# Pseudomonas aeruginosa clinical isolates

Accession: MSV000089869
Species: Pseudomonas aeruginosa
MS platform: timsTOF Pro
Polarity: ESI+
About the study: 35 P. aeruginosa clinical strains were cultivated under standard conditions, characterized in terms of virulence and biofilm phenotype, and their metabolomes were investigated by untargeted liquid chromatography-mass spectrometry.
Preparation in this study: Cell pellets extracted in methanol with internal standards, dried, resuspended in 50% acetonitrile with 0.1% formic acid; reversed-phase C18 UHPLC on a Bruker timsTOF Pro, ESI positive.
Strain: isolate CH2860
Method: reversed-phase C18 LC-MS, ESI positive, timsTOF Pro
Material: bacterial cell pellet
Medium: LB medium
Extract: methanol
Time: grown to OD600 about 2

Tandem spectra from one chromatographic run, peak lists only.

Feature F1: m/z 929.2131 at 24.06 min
data <- data.frame(mz = c(929.212, 433.093, 432.091, 419.349, 359.066, 357.073, 341.019, 281.052, 267.998, 267.018, 223.063, 207.030, 147.066, 73.046),
  int = c(100, 8, 12, 8, 8, 14, 10, 13, 8, 11, 18, 16, 7, 61))

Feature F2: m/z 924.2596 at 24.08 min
data <- data.frame(mz = c(429.088, 371.104, 355.070, 299.067, 285.014, 282.051, 281.052, 266.998, 265.019, 223.063, 207.032, 147.065, 74.048, 73.046),
  int = c(10, 13, 34, 11, 13, 11, 34, 22, 21, 35, 43, 30, 13, 100))

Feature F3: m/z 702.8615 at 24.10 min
data <- data.frame(mz = c(700.669, 503.321, 395.027, 362.931, 297.082, 294.935, 283.117, 255.154, 241.014, 226.952, 175.099, 158.965, 133.084, 90.977),
  int = c(11, 6, 5, 7, 5, 6, 6, 5, 7, 100, 6, 9, 7, 22))

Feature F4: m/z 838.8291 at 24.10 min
data <- data.frame(mz = c(836.556, 767.092, 448.336, 446.377, 430.911, 362.927, 294.939, 227.955, 226.950, 202.068, 174.128, 158.964, 90.977, 73.063),
  int = c(9, 7, 12, 7, 32, 33, 11, 6, 47, 7, 7, 18, 100, 8))

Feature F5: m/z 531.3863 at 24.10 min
data <- data.frame(mz = c(531.385, 517.252, 474.415, 397.076, 298.145, 289.178, 278.100, 265.092, 250.153, 181.083, 173.117, 158.964, 101.084, 95.083),
  int = c(100, 5, 5, 5, 5, 5, 5, 6, 6, 6, 5, 5, 5, 4))

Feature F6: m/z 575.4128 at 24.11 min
data <- data.frame(mz = c(575.407, 548.322, 502.453, 489.349, 435.383, 416.239, 322.251, 292.205, 279.202, 276.133, 265.956, 224.143, 186.129, 133.101),
  int = c(100, 7, 8, 8, 6, 6, 6, 8, 6, 5, 9, 7, 6, 6))

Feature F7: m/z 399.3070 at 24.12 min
data <- data.frame(mz = c(399.308, 369.245, 333.095, 236.125, 227.169, 199.139, 198.127, 165.112, 164.920, 151.093, 145.026, 122.058, 101.074, 81.018),
  int = c(100, 6, 5, 11, 4, 4, 6, 6, 7, 6, 6, 6, 7, 12))

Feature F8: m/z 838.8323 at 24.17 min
data <- data.frame(mz = c(837.070, 614.372, 430.915, 393.181, 362.927, 294.938, 227.953, 226.951, 194.115, 174.130, 158.965, 156.954, 145.088, 90.977),
  int = c(12, 8, 39, 9, 45, 16, 15, 75, 8, 14, 46, 16, 8, 100))

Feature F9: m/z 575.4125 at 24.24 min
data <- data.frame(mz = c(575.415, 573.521, 476.332, 289.177, 238.154, 233.114, 220.009, 195.125, 187.081, 182.097, 174.125, 158.095, 132.987, 69.069),
  int = c(100, 10, 9, 7, 8, 11, 7, 11, 8, 7, 12, 7, 8, 8))

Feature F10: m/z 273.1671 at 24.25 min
data <- data.frame(mz = c(273.166, 172.073, 148.085, 123.043, 117.057),
  int = c(100, 4, 4, 8, 7))

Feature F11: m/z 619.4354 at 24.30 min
data <- data.frame(mz = c(619.439, 579.453, 484.266, 436.390, 421.365, 337.281, 287.158, 228.177, 189.106, 175.140, 171.106, 150.093, 80.946, 59.994),
  int = c(100, 8, 8, 13, 10, 10, 8, 8, 9, 9, 17, 9, 9, 8))

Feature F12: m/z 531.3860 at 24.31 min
data <- data.frame(mz = c(531.388, 479.260, 467.246, 435.386, 391.326, 327.150, 295.220, 235.094, 234.127, 226.948, 224.143, 221.117, 214.159, 195.103),
  int = c(100, 6, 6, 6, 8, 7, 6, 8, 6, 7, 6, 11, 5, 7))

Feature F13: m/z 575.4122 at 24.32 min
data <- data.frame(mz = c(575.412, 517.458, 296.235, 264.174, 254.188, 240.170, 214.165, 212.143, 211.091, 144.080, 132.988, 129.069, 87.053, 67.058),
  int = c(100, 5, 8, 5, 8, 7, 6, 10, 7, 6, 7, 7, 10, 8))

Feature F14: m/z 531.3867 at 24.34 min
data <- data.frame(mz = c(531.386, 529.464, 359.252, 346.251, 294.218, 249.154, 248.147, 211.132, 177.086, 158.968, 158.099, 90.980, 67.054, 57.070),
  int = c(100, 5, 4, 4, 5, 5, 7, 5, 7, 7, 4, 7, 4, 6))

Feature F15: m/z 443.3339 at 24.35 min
data <- data.frame(mz = c(443.334, 441.320, 441.267, 385.181, 307.160, 290.196, 225.117, 172.075, 161.123, 161.077, 125.054, 119.086, 88.021, 71.085),
  int = c(100, 4, 4, 3, 4, 3, 4, 4, 6, 4, 3, 4, 3, 4))

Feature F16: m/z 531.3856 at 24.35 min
data <- data.frame(mz = c(531.386, 415.412, 405.197, 388.290, 374.288, 292.205, 278.194, 263.160, 233.121, 220.105, 207.101, 171.114, 143.085, 132.079),
  int = c(100, 4, 6, 5, 5, 5, 7, 5, 4, 4, 5, 5, 6, 5))

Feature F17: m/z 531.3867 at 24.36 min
data <- data.frame(mz = c(531.388, 403.319, 364.299, 332.244, 262.154, 254.098, 250.159, 249.157, 226.156, 174.126, 170.095, 158.964, 83.079, 81.016),
  int = c(100, 7, 5, 5, 5, 5, 5, 6, 7, 6, 7, 6, 6, 5))

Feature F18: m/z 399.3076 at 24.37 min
data <- data.frame(mz = c(399.308, 370.329, 272.145, 194.119, 194.093, 192.103, 165.115, 158.966, 131.160, 108.042, 101.070, 94.027, 81.019, 74.095),
  int = c(100, 5, 4, 5, 5, 6, 14, 5, 5, 7, 6, 20, 18, 8))

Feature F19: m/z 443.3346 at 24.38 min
data <- data.frame(mz = c(443.334, 441.299, 404.181, 373.191, 370.344, 288.269, 272.236, 204.173, 198.126, 197.107, 160.112, 97.949, 90.977, 87.079),
  int = c(100, 3, 5, 5, 3, 2, 4, 5, 5, 6, 4, 2, 4, 6))

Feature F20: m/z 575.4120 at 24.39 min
data <- data.frame(mz = c(575.412, 573.517, 536.514, 349.176, 236.146, 225.146, 212.142, 204.104, 199.140, 187.132, 146.096, 106.949, 102.128, 55.053),
  int = c(100, 8, 7, 8, 8, 8, 7, 7, 6, 7, 8, 8, 6, 10))

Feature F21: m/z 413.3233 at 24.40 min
data <- data.frame(mz = c(413.323, 397.236, 383.854, 319.138, 298.724, 257.098, 245.111, 217.042, 189.022, 174.128, 158.096, 113.143, 77.043, 59.060),
  int = c(100, 4, 7, 7, 4, 7, 6, 5, 9, 9, 10, 10, 8, 10))

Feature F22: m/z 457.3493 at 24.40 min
data <- data.frame(mz = c(457.350, 322.174, 258.244, 237.163, 176.148, 175.150, 162.126, 108.080, 91.053, 90.976, 89.059, 80.948, 67.053, 59.061),
  int = c(100, 10, 8, 7, 7, 12, 8, 9, 9, 8, 7, 8, 9, 11))

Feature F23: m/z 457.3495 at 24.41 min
data <- data.frame(mz = c(457.350, 453.391, 370.697, 351.215, 320.256, 262.158, 252.976, 231.196, 229.112, 206.081, 197.121, 188.144, 118.000, 101.071),
  int = c(100, 5, 9, 9, 4, 6, 7, 10, 5, 6, 6, 6, 6, 9))

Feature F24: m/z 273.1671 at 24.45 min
data <- data.frame(mz = c(273.167, 231.132, 176.986, 144.982, 137.099, 103.012, 79.054, 62.979, 59.060),
  int = c(100, 12, 5, 8, 5, 4, 6, 9, 11))

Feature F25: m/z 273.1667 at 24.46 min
data <- data.frame(mz = c(273.167, 215.166, 134.109, 108.000),
  int = c(100, 5, 5, 7))

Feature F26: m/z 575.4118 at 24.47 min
data <- data.frame(mz = c(575.412, 573.522, 339.284, 304.196, 282.129, 240.178, 220.107, 208.106, 196.111, 184.117, 156.077, 129.070, 112.052, 101.072),
  int = c(100, 8, 6, 5, 6, 6, 6, 7, 4, 6, 7, 5, 9, 4))

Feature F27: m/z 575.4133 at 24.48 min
data <- data.frame(mz = c(575.412, 573.522, 280.210, 279.196, 240.172, 236.143, 233.113, 224.145, 164.053, 158.098, 133.088, 94.073, 87.057, 73.068),
  int = c(100, 6, 6, 5, 6, 6, 5, 10, 5, 6, 5, 5, 6, 6))

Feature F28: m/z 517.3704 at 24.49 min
data <- data.frame(mz = c(517.369, 378.313, 279.190, 264.088, 248.124, 244.927, 238.160, 226.951, 222.127, 187.086, 182.095, 176.062, 147.065, 145.002),
  int = c(100, 7, 10, 9, 8, 7, 9, 10, 8, 10, 10, 12, 12, 10))

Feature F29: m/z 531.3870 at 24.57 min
data <- data.frame(mz = c(531.389, 529.549, 501.428, 486.264, 444.204, 363.285, 309.241, 292.207, 252.171, 170.095, 93.068, 90.978, 81.069, 79.054),
  int = c(100, 6, 6, 7, 6, 6, 8, 6, 6, 5, 7, 6, 9, 7))

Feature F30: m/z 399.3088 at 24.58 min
data <- data.frame(mz = c(399.307, 326.187, 281.172, 189.165, 165.112, 165.074, 158.099, 156.092, 129.987, 119.084, 108.041, 101.095, 97.100, 81.018),
  int = c(100, 8, 8, 7, 6, 6, 12, 8, 8, 10, 7, 5, 9, 26))

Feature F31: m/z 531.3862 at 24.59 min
data <- data.frame(mz = c(531.384, 337.281, 333.209, 306.217, 264.172, 248.143, 233.114, 226.953, 210.127, 192.977, 192.077, 158.964, 157.089, 133.086),
  int = c(100, 8, 6, 7, 6, 7, 6, 5, 6, 5, 7, 20, 8, 5))

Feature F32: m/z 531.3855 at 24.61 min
data <- data.frame(mz = c(531.387, 529.550, 529.442, 327.119, 325.273, 311.255, 249.151, 232.170, 226.949, 214.159, 186.131, 160.112, 101.072, 90.981),
  int = c(100, 5, 4, 4, 4, 4, 5, 6, 4, 7, 4, 5, 5, 6))

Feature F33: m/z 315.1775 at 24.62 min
data <- data.frame(mz = c(315.179, 298.253, 238.156, 198.120, 186.949, 163.089, 90.976, 80.950),
  int = c(100, 8, 9, 7, 7, 7, 9, 14))

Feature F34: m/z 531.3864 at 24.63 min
data <- data.frame(mz = c(531.388, 334.252, 292.205, 281.216, 264.179, 226.953, 223.137, 185.068, 133.086, 130.069, 104.994, 90.976, 69.069, 57.070),
  int = c(100, 6, 4, 5, 4, 4, 6, 5, 3, 5, 4, 6, 4, 6))

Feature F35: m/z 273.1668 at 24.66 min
data <- data.frame(mz = c(273.168, 228.031, 214.161, 172.989, 172.112, 155.144, 148.977, 143.086, 131.960, 62.981),
  int = c(100, 6, 10, 8, 6, 7, 12, 6, 10, 7))

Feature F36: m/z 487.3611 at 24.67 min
data <- data.frame(mz = c(487.360, 379.244, 358.257, 216.926, 210.112, 202.068, 194.114, 174.127, 165.115, 158.962, 145.958, 122.059, 81.021, 59.061),
  int = c(100, 4, 5, 5, 5, 4, 18, 6, 6, 5, 5, 4, 4, 5))

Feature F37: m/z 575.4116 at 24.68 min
data <- data.frame(mz = c(575.412, 503.296, 462.409, 394.345, 371.068, 364.289, 349.273, 259.137, 242.188, 236.141, 212.143, 195.123, 189.048, 96.920),
  int = c(100, 4, 5, 5, 5, 5, 4, 5, 4, 5, 5, 4, 5, 4))

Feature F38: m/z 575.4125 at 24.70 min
data <- data.frame(mz = c(575.410, 573.525, 532.485, 499.286, 437.298, 420.368, 377.710, 334.246, 312.271, 306.219, 292.931, 254.191, 197.981, 188.146),
  int = c(100, 16, 8, 8, 10, 10, 13, 18, 9, 11, 9, 9, 8, 8))

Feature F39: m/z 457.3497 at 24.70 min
data <- data.frame(mz = c(457.350, 451.297, 363.234, 323.004, 292.207, 271.241, 190.066, 186.131, 184.989, 167.996, 130.160, 118.087, 107.071, 80.946),
  int = c(100, 5, 4, 7, 4, 5, 6, 9, 6, 6, 6, 9, 12, 9))

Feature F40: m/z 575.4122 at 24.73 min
data <- data.frame(mz = c(575.413, 573.520, 546.494, 546.394, 544.488, 475.412, 380.334, 294.180, 222.130, 184.111, 142.096, 101.071, 85.980, 59.060),
  int = c(100, 9, 7, 8, 7, 8, 6, 10, 7, 9, 9, 10, 11, 9))

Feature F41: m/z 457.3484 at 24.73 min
data <- data.frame(mz = c(457.351, 413.185, 301.137, 236.149, 199.134, 184.987, 178.063, 155.105, 145.087, 139.075, 115.060, 107.088, 87.059, 70.064),
  int = c(100, 6, 9, 13, 8, 8, 6, 7, 5, 8, 6, 8, 7, 5))

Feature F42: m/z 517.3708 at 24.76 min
data <- data.frame(mz = c(517.370, 515.478, 515.455, 500.308, 432.359, 417.807, 290.188, 278.192, 250.155, 224.138, 208.112, 176.063, 135.108, 122.014),
  int = c(100, 6, 6, 5, 6, 6, 11, 5, 6, 6, 7, 5, 6, 6))

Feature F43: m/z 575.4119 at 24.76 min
data <- data.frame(mz = c(575.413, 573.522, 464.342, 444.362, 420.358, 348.266, 308.149, 302.977, 272.128, 250.162, 224.148, 206.143, 199.134, 195.105),
  int = c(100, 22, 7, 6, 6, 6, 5, 5, 5, 5, 5, 8, 6, 11))

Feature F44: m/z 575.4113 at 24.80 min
data <- data.frame(mz = c(575.411, 573.520, 476.427, 448.395, 406.345, 363.288, 250.180, 247.061, 229.182, 223.142, 198.091, 185.121, 159.104, 125.131),
  int = c(100, 7, 4, 4, 6, 6, 4, 7, 5, 5, 4, 6, 4, 7))

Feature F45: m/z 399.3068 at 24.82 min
data <- data.frame(mz = c(399.309, 388.742, 383.350, 296.143, 273.188, 263.853, 248.126, 197.960, 194.120, 175.133, 164.103, 138.978, 116.052, 81.017),
  int = c(100, 3, 6, 8, 4, 3, 5, 5, 5, 6, 7, 8, 4, 19))

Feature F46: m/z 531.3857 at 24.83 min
data <- data.frame(mz = c(531.386, 529.455, 514.315, 367.217, 357.235, 273.095, 236.148, 229.148, 212.142, 209.123, 185.070, 158.092, 151.097, 90.976),
  int = c(100, 4, 6, 5, 6, 6, 7, 6, 5, 9, 4, 5, 7, 8))

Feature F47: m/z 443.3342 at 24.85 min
data <- data.frame(mz = c(443.334, 425.227, 358.346, 315.163, 289.149, 232.102, 204.092, 200.096, 185.113, 174.128, 159.120, 145.084, 106.065, 68.049),
  int = c(100, 5, 4, 5, 6, 5, 5, 9, 6, 10, 6, 5, 5, 4))

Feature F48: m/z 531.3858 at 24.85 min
data <- data.frame(mz = c(531.388, 512.430, 441.319, 374.251, 358.174, 335.258, 250.157, 237.144, 209.125, 196.113, 174.938, 111.054, 101.069, 59.060),
  int = c(100, 6, 6, 6, 6, 6, 7, 8, 6, 6, 6, 5, 6, 5))

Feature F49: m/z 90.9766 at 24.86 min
data <- data.frame(mz = c(65.038, 62.928),
  int = c(16, 100))

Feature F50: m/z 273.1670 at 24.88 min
data <- data.frame(mz = c(273.167, 258.126, 244.109, 190.988, 189.115, 177.973, 172.988, 168.055, 138.036, 135.957, 131.962, 121.967, 93.061, 57.070),
  int = c(100, 3, 3, 5, 2, 4, 3, 4, 3, 2, 4, 5, 6, 5))

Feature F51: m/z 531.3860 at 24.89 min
data <- data.frame(mz = c(531.386, 470.184, 348.264, 294.223, 268.209, 259.125, 203.028, 198.127, 186.127, 158.966, 148.115, 142.938, 107.068, 90.982),
  int = c(100, 4, 6, 4, 4, 5, 3, 6, 3, 8, 10, 5, 5, 6))

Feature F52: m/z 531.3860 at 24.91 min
data <- data.frame(mz = c(531.388, 514.435, 475.401, 395.208, 392.332, 360.257, 320.233, 308.238, 292.198, 268.202, 250.160, 210.115, 184.111, 174.129),
  int = c(100, 5, 6, 7, 5, 5, 6, 6, 5, 5, 11, 5, 5, 9))

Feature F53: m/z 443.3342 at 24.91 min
data <- data.frame(mz = c(443.333, 441.430, 331.225, 188.090, 181.197, 181.088, 174.131, 126.137, 114.092, 102.126, 101.074, 90.977, 71.085, 59.059),
  int = c(100, 5, 6, 4, 6, 6, 6, 6, 5, 9, 6, 7, 6, 10))

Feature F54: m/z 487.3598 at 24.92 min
data <- data.frame(mz = c(487.360, 276.143, 226.953, 223.133, 194.114, 189.149, 184.112, 172.045, 165.110, 156.143, 94.026, 90.976, 81.017, 59.069),
  int = c(100, 4, 5, 3, 10, 3, 5, 5, 4, 3, 4, 6, 4, 6))

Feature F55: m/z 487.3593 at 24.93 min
data <- data.frame(mz = c(487.358, 353.162, 351.177, 330.324, 226.950, 216.924, 209.120, 200.138, 194.115, 165.113, 107.072, 90.975, 81.068, 81.017),
  int = c(100, 4, 4, 4, 3, 6, 6, 4, 8, 9, 3, 9, 9, 13))

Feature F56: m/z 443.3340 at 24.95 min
data <- data.frame(mz = c(443.334, 386.218, 319.129, 314.191, 272.238, 245.205, 187.086, 184.124, 172.112, 149.121, 148.924, 144.082, 102.070, 101.073),
  int = c(100, 5, 5, 5, 4, 5, 7, 5, 4, 4, 7, 5, 5, 9))

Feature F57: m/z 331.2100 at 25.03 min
data <- data.frame(mz = c(331.211, 315.186, 301.167, 299.160, 261.146, 259.135, 253.999, 198.127, 174.132, 160.069, 146.098, 145.083, 130.063, 104.991),
  int = c(100, 9, 15, 8, 9, 8, 11, 8, 8, 10, 11, 8, 8, 9))

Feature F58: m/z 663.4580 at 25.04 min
data <- data.frame(mz = c(663.462, 661.642, 608.394, 607.388, 552.336, 551.329, 478.444, 327.079, 288.269, 252.049, 202.160, 174.130, 91.055, 57.068),
  int = c(100, 11, 11, 19, 11, 21, 10, 21, 11, 10, 13, 14, 21, 19))

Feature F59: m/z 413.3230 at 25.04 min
data <- data.frame(mz = c(413.324, 355.184, 327.198, 298.158, 223.058, 217.093, 188.030, 114.092, 89.020, 85.100, 84.081, 57.070),
  int = c(100, 5, 5, 6, 10, 6, 10, 7, 8, 14, 11, 10))

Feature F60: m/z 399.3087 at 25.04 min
data <- data.frame(mz = c(399.308, 369.841, 355.223, 273.237, 248.150, 227.100, 194.113, 176.096, 167.128, 165.116, 136.075, 119.051, 81.068, 81.017),
  int = c(100, 9, 6, 5, 5, 9, 13, 7, 10, 5, 10, 6, 4, 15))

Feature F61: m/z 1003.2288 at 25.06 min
data <- data.frame(mz = c(1003.229, 503.102, 429.089, 343.017, 283.048, 281.052, 267.999, 223.063, 209.027, 207.034, 149.046, 147.065, 75.042, 73.047),
  int = c(100, 13, 18, 18, 23, 29, 19, 17, 18, 29, 14, 18, 14, 28))

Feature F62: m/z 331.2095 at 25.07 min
data <- data.frame(mz = c(331.209, 301.165, 291.123, 198.129, 194.115, 188.109, 184.115, 158.094, 157.089, 154.063, 139.111, 128.955, 127.080, 98.067),
  int = c(100, 6, 6, 6, 13, 5, 5, 8, 7, 5, 7, 8, 8, 6))

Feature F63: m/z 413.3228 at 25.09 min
data <- data.frame(mz = c(413.323, 385.323, 331.222, 287.155, 279.160, 276.096, 233.116, 210.083, 202.155, 171.099, 130.161),
  int = c(100, 5, 6, 4, 6, 8, 7, 7, 8, 4, 6))

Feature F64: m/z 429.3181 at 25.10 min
data <- data.frame(mz = c(429.317, 387.291, 370.339, 327.283, 227.069, 226.950, 206.096, 158.965, 156.954, 118.065, 101.072, 90.977, 60.043, 59.060),
  int = c(43, 4, 3, 5, 3, 41, 5, 54, 12, 3, 5, 100, 5, 12))

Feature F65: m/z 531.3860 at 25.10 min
data <- data.frame(mz = c(531.386, 388.296, 307.133, 282.130, 259.032, 252.174, 250.159, 229.090, 226.956, 224.142, 223.140, 222.127, 185.079, 90.976),
  int = c(100, 5, 5, 6, 4, 5, 5, 4, 5, 5, 5, 4, 6, 12))

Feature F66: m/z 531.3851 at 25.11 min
data <- data.frame(mz = c(531.386, 529.513, 529.459, 361.161, 282.216, 189.147, 186.125, 165.056, 160.114, 159.100, 158.962, 143.083, 90.976, 69.069),
  int = c(100, 7, 6, 8, 6, 8, 9, 8, 7, 8, 9, 6, 10, 5))

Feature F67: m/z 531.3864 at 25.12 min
data <- data.frame(mz = c(531.387, 529.462, 270.227, 266.190, 265.178, 260.142, 245.191, 160.033, 156.090, 122.924, 93.073, 90.976, 81.068, 71.084),
  int = c(100, 6, 6, 4, 7, 4, 5, 6, 6, 6, 7, 5, 6, 7))

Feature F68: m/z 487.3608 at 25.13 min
data <- data.frame(mz = c(487.362, 278.187, 266.188, 234.127, 231.209, 217.078, 216.924, 203.168, 177.046, 165.113, 148.110, 90.976, 81.018, 80.949),
  int = c(100, 5, 5, 4, 4, 6, 4, 4, 4, 7, 4, 9, 17, 4))

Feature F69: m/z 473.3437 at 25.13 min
data <- data.frame(mz = c(473.345, 457.800, 431.327, 360.254, 336.225, 268.088, 218.074, 162.065, 156.135, 132.907, 107.089, 105.071, 93.076, 90.976),
  int = c(100, 14, 8, 8, 8, 7, 8, 18, 11, 10, 8, 15, 9, 11))

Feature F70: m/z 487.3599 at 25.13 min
data <- data.frame(mz = c(487.361, 307.240, 238.103, 210.106, 204.175, 204.082, 195.114, 194.116, 192.101, 165.113, 158.965, 129.065, 94.029, 80.950),
  int = c(100, 4, 4, 4, 4, 6, 4, 34, 4, 17, 5, 4, 5, 4))

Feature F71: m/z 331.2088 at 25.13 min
data <- data.frame(mz = c(331.210, 315.178, 299.155, 252.236, 210.123, 171.104, 163.130, 160.106, 136.023, 134.099, 128.951, 98.985, 91.055, 79.056),
  int = c(100, 10, 13, 11, 10, 11, 9, 7, 9, 14, 11, 20, 8, 10))

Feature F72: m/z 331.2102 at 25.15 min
data <- data.frame(mz = c(331.209, 303.734, 286.142, 184.114, 171.102, 158.092, 157.089, 144.082, 143.073, 134.099, 120.088, 98.985, 97.064, 57.069),
  int = c(100, 7, 8, 7, 5, 7, 5, 6, 7, 6, 9, 15, 7, 9))

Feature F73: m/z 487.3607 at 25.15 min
data <- data.frame(mz = c(487.359, 429.299, 402.795, 352.240, 229.152, 214.162, 194.115, 165.114, 158.965, 136.073, 120.080, 87.053, 81.019, 72.091),
  int = c(100, 5, 4, 4, 4, 4, 11, 15, 5, 8, 6, 4, 10, 7))

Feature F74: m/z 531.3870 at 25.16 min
data <- data.frame(mz = c(531.386, 474.415, 273.139, 269.125, 239.168, 237.148, 226.163, 224.142, 209.124, 180.104, 174.128, 151.097, 132.990, 90.979),
  int = c(100, 5, 4, 4, 5, 4, 6, 6, 4, 5, 4, 4, 4, 4))

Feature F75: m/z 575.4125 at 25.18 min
data <- data.frame(mz = c(575.413, 573.530, 559.346, 390.325, 292.205, 266.190, 240.175, 199.132, 196.126, 196.112, 187.090, 175.139, 171.043, 132.987),
  int = c(100, 9, 5, 5, 5, 5, 8, 5, 6, 8, 6, 5, 4, 6))

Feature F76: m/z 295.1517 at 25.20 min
data <- data.frame(mz = c(249.181, 237.112, 226.954, 195.099, 181.087, 179.104, 169.048, 163.108, 159.967, 158.964, 140.028, 123.040, 91.980, 90.976),
  int = c(2, 5, 16, 5, 3, 2, 3, 2, 4, 47, 4, 7, 3, 100))

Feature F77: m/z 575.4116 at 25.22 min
data <- data.frame(mz = c(575.413, 573.517, 445.222, 434.375, 420.381, 392.337, 334.254, 280.999, 280.203, 277.140, 276.122, 210.125, 199.132, 82.071),
  int = c(100, 7, 6, 6, 6, 5, 6, 5, 8, 6, 7, 6, 6, 7))

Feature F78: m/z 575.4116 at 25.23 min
data <- data.frame(mz = c(575.412, 544.485, 492.459, 406.339, 396.371, 348.945, 334.260, 254.115, 174.128, 172.116, 160.113, 109.101, 96.086, 64.976),
  int = c(100, 5, 5, 4, 3, 4, 5, 4, 5, 6, 7, 9, 6, 7))

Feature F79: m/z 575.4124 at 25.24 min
data <- data.frame(mz = c(575.414, 573.526, 543.473, 476.415, 379.326, 378.322, 365.301, 298.156, 265.963, 172.079, 101.071, 90.979, 89.059, 72.079),
  int = c(100, 10, 6, 6, 5, 6, 6, 5, 5, 6, 6, 6, 6, 7))

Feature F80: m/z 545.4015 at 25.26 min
data <- data.frame(mz = c(545.403, 543.478, 446.373, 341.120, 294.215, 270.065, 236.142, 226.156, 223.136, 210.127, 193.101, 158.963, 101.073, 73.064),
  int = c(100, 19, 12, 10, 14, 9, 17, 10, 19, 10, 16, 10, 12, 10))

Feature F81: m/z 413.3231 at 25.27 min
data <- data.frame(mz = c(413.326, 395.395, 287.124, 276.135, 259.110, 246.130, 243.198, 219.103, 210.048, 196.109, 181.080, 173.055, 83.085),
  int = c(100, 6, 5, 8, 6, 8, 8, 4, 10, 10, 4, 6, 10))

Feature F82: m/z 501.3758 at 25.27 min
data <- data.frame(mz = c(501.375, 386.249, 374.188, 351.220, 346.248, 291.193, 288.266, 272.140, 227.952, 204.085, 197.120, 110.060, 97.065, 91.980),
  int = c(100, 7, 6, 12, 10, 7, 6, 9, 6, 6, 9, 7, 6, 7))

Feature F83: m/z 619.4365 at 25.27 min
data <- data.frame(mz = c(619.435, 617.580, 573.346, 410.385, 380.346, 352.305, 324.267, 254.099, 226.952, 186.129, 161.131, 160.114, 79.053, 71.087),
  int = c(100, 24, 10, 7, 7, 7, 10, 7, 10, 7, 7, 11, 8, 11))

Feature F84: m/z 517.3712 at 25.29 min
data <- data.frame(mz = c(517.372, 515.446, 462.301, 380.334, 362.291, 287.149, 259.127, 236.143, 201.152, 198.123, 196.997, 192.078, 176.066, 168.080),
  int = c(100, 9, 6, 6, 10, 6, 7, 8, 6, 11, 7, 9, 8, 6))

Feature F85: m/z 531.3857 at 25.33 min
data <- data.frame(mz = c(531.388, 529.546, 529.370, 361.173, 326.204, 279.196, 246.136, 229.181, 214.158, 185.070, 174.130, 158.096, 151.096, 90.976),
  int = c(100, 4, 4, 3, 4, 4, 3, 4, 4, 4, 5, 5, 5, 4))

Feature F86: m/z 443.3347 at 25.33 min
data <- data.frame(mz = c(443.335, 401.028, 317.178, 272.132, 233.094, 199.132, 198.125, 184.112, 158.966, 158.096, 116.106, 101.070, 90.977, 71.084),
  int = c(100, 5, 7, 5, 6, 6, 4, 5, 5, 6, 6, 6, 12, 5))

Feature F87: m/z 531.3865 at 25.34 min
data <- data.frame(mz = c(531.387, 529.462, 529.447, 529.404, 514.457, 348.263, 251.092, 230.125, 219.962, 208.110, 199.130, 190.155, 158.966, 132.988),
  int = c(100, 4, 3, 3, 3, 3, 3, 7, 3, 4, 3, 4, 4, 6))

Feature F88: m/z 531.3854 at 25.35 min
data <- data.frame(mz = c(531.388, 529.454, 529.438, 529.366, 390.316, 348.261, 320.155, 292.207, 258.956, 212.144, 179.002, 159.117, 158.963, 90.978),
  int = c(100, 6, 6, 5, 8, 5, 5, 5, 5, 5, 6, 4, 6, 9))

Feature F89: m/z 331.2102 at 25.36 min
data <- data.frame(mz = c(331.208, 301.166, 299.149, 284.128, 258.124, 244.113, 182.099, 171.106, 169.042, 158.097, 144.083, 129.053, 123.117, 93.056),
  int = c(100, 8, 6, 7, 4, 5, 6, 5, 6, 10, 7, 5, 4, 5))

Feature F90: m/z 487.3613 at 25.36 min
data <- data.frame(mz = c(487.360, 485.373, 485.329, 306.238, 236.142, 194.115, 190.066, 184.110, 166.116, 165.111, 122.056, 101.071, 90.978, 81.017),
  int = c(100, 5, 5, 5, 4, 13, 4, 4, 5, 7, 5, 5, 8, 13))

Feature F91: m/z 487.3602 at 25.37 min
data <- data.frame(mz = c(487.361, 416.432, 319.132, 285.130, 222.129, 221.210, 201.112, 194.114, 193.107, 173.117, 165.118, 161.109, 150.090, 81.018),
  int = c(100, 5, 5, 4, 4, 6, 4, 26, 4, 5, 9, 5, 12, 5))
